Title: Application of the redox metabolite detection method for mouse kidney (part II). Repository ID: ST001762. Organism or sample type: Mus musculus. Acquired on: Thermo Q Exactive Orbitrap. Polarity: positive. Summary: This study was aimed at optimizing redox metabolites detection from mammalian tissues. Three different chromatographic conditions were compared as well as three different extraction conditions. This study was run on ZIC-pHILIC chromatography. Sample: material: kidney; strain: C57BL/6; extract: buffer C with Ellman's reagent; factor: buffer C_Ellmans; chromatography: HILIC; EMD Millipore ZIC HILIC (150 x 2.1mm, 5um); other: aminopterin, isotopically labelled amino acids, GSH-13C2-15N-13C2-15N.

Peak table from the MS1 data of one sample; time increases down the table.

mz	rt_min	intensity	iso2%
80.049	3.20	3.7e5	-
78.034	3.20	2.2e5	-
399.250	3.20	2.2e5	-
238.020	3.20	2.1e5	-
371.137	3.20	2.1e5	-
387.077	3.20	2.0e5	-
859.196	3.20	1.4e5	-
233.186	3.20	1.3e5	-
465.377	3.20	1.3e5	-
267.134	3.20	1.2e5	-
245.157	3.20	1.2e5	-
205.064	3.22	1.0e6	-
79.041	3.22	4.9e5	-
270.052	3.22	2.0e5	-
236.185	3.22	1.7e5	-
445.240	3.22	1.5e5	-
188.128	3.22	1.2e5	-
113.060	3.22	1.0e5	-
178.053	3.25	6.8e5	-
307.222	3.25	4.6e5	-
199.108	3.25	1.5e5	-
610.184	3.25	1.4e5	-
173.117	3.25	1.4e5	-
115.095	3.25	1.3e5	-
269.149	3.25	1.3e5	-
272.068	3.25	1.2e5	-
86.060	3.25	1.2e5	-
905.834	3.25	1.0e5	-
130.086	3.27	1.1e6	-
170.092	3.27	9.1e5	-
262.164	3.27	8.9e5	-
244.154	3.27	7.7e5	-
505.982	3.27	3.4e5	-
167.093	3.27	3.0e5	-
128.070	3.27	2.4e5	-
930.846	3.27	2.1e5	-
848.769	3.27	2.1e5	-
124.097	3.27	1.8e5	-
285.200	3.27	1.5e5	-
250.128	3.27	1.2e5	-
238.083	3.27	1.0e5	-
115.964	3.27	8.4e4	-
302.196	3.30	1.3e6	-
146.081	3.30	1.0e6	-
203.139	3.30	7.4e5	-
154.050	3.30	7.3e5	-
136.039	3.30	7.2e5	-
120.066	3.30	4.5e5	-
150.058	3.30	4.5e5	-
339.264	3.30	3.4e5	-
123.071	3.30	2.9e5	-
154.097	3.30	2.8e5	-
517.429	3.30	2.6e5	-
551.000	3.30	2.2e5	-
318.227	3.30	2.1e5	-
488.889	3.30	2.0e5	-
254.102	3.30	2.0e5	-
268.202	3.30	1.8e5	-
186.112	3.30	1.8e5	-
107.070	3.30	1.7e5	-
369.351	3.30	1.1e5	-
139.112	3.30	1.1e5	-
408.273	3.30	1.1e5	-
428.316	3.30	1.0e5	-
472.915	3.32	3.5e5	-
444.163	3.32	2.4e5	-
131.016	3.32	2.4e5	-
545.461	3.32	2.2e5	-
252.109	3.32	2.0e5	-
440.089	3.32	1.5e5	-
454.066	3.32	1.4e5	-
76.039	3.34	1.8e5	-
877.804	3.34	1.8e5	-
268.175	3.34	1.8e5	-
264.106	3.34	1.6e5	-
304.175	3.34	1.5e5	-
151.112	3.34	1.3e5	-
845.180	3.34	1.2e5	-
247.166	3.34	1.1e5	-
161.092	3.37	1.1e6	-
114.091	3.37	1.0e6	-
144.065	3.37	6.6e5	-
414.095	3.37	3.6e5	-
220.137	3.37	3.1e5	-
192.087	3.37	1.8e5	-
429.192	3.37	1.6e5	-
526.179	3.37	1.4e5	-
721.591	3.37	1.2e5	-
437.345	3.37	9.5e4	-
251.085	3.37	8.2e4	-
278.149	3.39	1.3e6	-
544.457	3.39	5.4e5	-
251.090	3.39	2.6e5	-
204.123	3.39	2.5e5	-
308.160	3.39	2.4e5	-
904.829	3.39	2.0e5	-
928.831	3.39	1.7e5	-
900.858	3.39	1.5e5	-
314.196	3.39	1.3e5	-
427.361	3.39	1.2e5	-
